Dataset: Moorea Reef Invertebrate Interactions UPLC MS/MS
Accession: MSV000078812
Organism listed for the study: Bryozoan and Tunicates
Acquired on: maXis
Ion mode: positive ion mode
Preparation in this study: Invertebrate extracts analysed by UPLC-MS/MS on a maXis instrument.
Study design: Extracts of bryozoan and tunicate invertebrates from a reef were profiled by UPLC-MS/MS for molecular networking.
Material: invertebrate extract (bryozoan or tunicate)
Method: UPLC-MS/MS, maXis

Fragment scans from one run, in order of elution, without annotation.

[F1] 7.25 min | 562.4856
[164.0930, 30]|[219.1741, 46]|[224.9201, 31]|[240.2792, 35]|[256.2665, 35]|[270.2800, 37]|[279.1653, 29]|[284.2944, 74]|[285.2958, 41]|[292.2321, 37]|[292.9057, 27]|[309.8963, 29]|[322.2758, 34]|[380.9427, 34]|[502.2887, 34]|[527.3012, 29]|[547.0164, 30]|[562.4824, 100]

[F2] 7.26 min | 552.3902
[47.9752, 36]|[126.0315, 29]|[142.9322, 35]|[251.2258, 34]|[256.2594, 59]|[257.2609, 30]|[284.2955, 31]|[291.1858, 37]|[316.0151, 34]|[324.8446, 30]|[339.1515, 29]|[341.3271, 27]|[395.4772, 34]|[469.0806, 30]|[491.2647, 31]|[529.3632, 28]|[550.4401, 68]|[552.3937, 100]

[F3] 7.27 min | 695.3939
[184.0727, 100]|[188.0673, 33]|[204.0837, 37]|[283.2210, 33]|[300.6976, 39]|[312.2361, 31]|[402.7726, 37]|[413.2612, 38]|[477.2233, 29]|[481.2640, 33]|[497.7301, 31]|[512.4045, 38]|[570.7083, 31]|[594.1605, 31]|[602.7776, 36]|[693.3822, 30]|[693.5847, 35]|[695.3980, 63]

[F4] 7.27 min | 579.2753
[115.0803, 33]|[219.1705, 25]|[284.2911, 24]|[285.1758, 34]|[285.2900, 26]|[293.1645, 24]|[296.2614, 24]|[302.2058, 45]|[302.2414, 30]|[303.1998, 23]|[306.8856, 25]|[321.2019, 26]|[327.9925, 24]|[403.7711, 31]|[404.2109, 25]|[441.1434, 25]|[442.7992, 26]|[579.2713, 100]

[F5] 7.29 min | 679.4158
[80.0782, 17]|[113.1300, 16]|[115.0974, 13]|[184.0723, 26]|[184.1008, 16]|[200.0971, 12]|[214.0829, 17]|[299.2509, 16]|[377.2215, 12]|[378.1337, 16]|[394.8448, 12]|[432.8737, 14]|[510.4976, 30]|[521.4308, 14]|[564.9548, 14]|[584.7877, 14]|[664.1891, 13]|[679.4130, 100]

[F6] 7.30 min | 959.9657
[339.2580, 29]|[381.1760, 21]|[384.3123, 29]|[399.2162, 36]|[450.3356, 31]|[536.3790, 24]|[558.3464, 27]|[579.2578, 100]|[616.4199, 24]|[669.3714, 28]|[756.5444, 28]|[788.5347, 26]|[810.6712, 29]|[821.6320, 23]|[851.5573, 35]|[856.6085, 24]|[877.3751, 37]|[957.9482, 27]

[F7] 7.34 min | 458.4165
[95.0875, 32]|[98.0957, 25]|[98.9783, 24]|[123.1147, 28]|[125.0600, 25]|[151.0825, 26]|[156.1349, 39]|[174.1470, 100]|[254.1601, 30]|[262.1588, 38]|[270.1538, 25]|[282.7026, 27]|[284.2904, 30]|[325.3075, 67]|[349.2921, 26]|[379.3531, 26]|[385.1745, 28]|[394.4063, 26]

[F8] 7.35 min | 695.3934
[45.9243, 45]|[120.1250, 35]|[178.0840, 34]|[184.0720, 100]|[204.0809, 35]|[216.9237, 34]|[226.9561, 43]|[288.9231, 82]|[303.2587, 38]|[311.2494, 35]|[362.3022, 34]|[363.2417, 37]|[416.2193, 41]|[521.4760, 40]|[542.7914, 34]|[659.2813, 42]|[693.3852, 39]|[695.3932, 71]

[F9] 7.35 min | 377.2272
[104.1066, 51]|[164.1542, 52]|[196.0132, 48]|[209.1296, 44]|[209.1583, 46]|[221.2277, 48]|[254.7183, 48]|[257.1971, 44]|[281.0295, 53]|[313.2069, 52]|[314.2094, 49]|[319.1870, 48]|[356.2702, 55]|[357.3146, 57]|[375.1805, 47]|[375.2499, 86]|[375.3595, 64]|[377.2318, 100]

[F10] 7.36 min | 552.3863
[148.9314, 13]|[233.1645, 14]|[234.1465, 14]|[235.2343, 18]|[279.9169, 13]|[283.1240, 13]|[284.2943, 22]|[285.1725, 14]|[302.2136, 16]|[341.1765, 13]|[395.2004, 13]|[432.4473, 14]|[434.0992, 13]|[437.3292, 17]|[481.4778, 13]|[491.8150, 16]|[506.7966, 14]|[552.3859, 100]

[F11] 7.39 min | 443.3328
[135.0772, 9]|[139.0098, 8]|[142.9464, 9]|[163.1109, 10]|[186.1912, 10]|[217.0994, 10]|[224.0290, 10]|[241.9685, 8]|[254.1724, 11]|[277.1550, 13]|[283.2744, 8]|[312.3248, 16]|[338.1301, 10]|[354.2193, 9]|[367.2822, 9]|[371.2878, 9]|[383.3765, 9]|[443.3302, 100]

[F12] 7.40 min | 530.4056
[102.0896, 2]|[149.8260, 2]|[223.0002, 2]|[228.1672, 2]|[228.2304, 100]|[229.2346, 17]|[230.2379, 3]|[271.8792, 2]|[273.9723, 2]|[284.1556, 2]|[348.1886, 2]|[395.3031, 2]|[447.1752, 2]|[479.1195, 2]|[512.4017, 4]|[528.4016, 2]|[528.5083, 3]|[530.4028, 67]
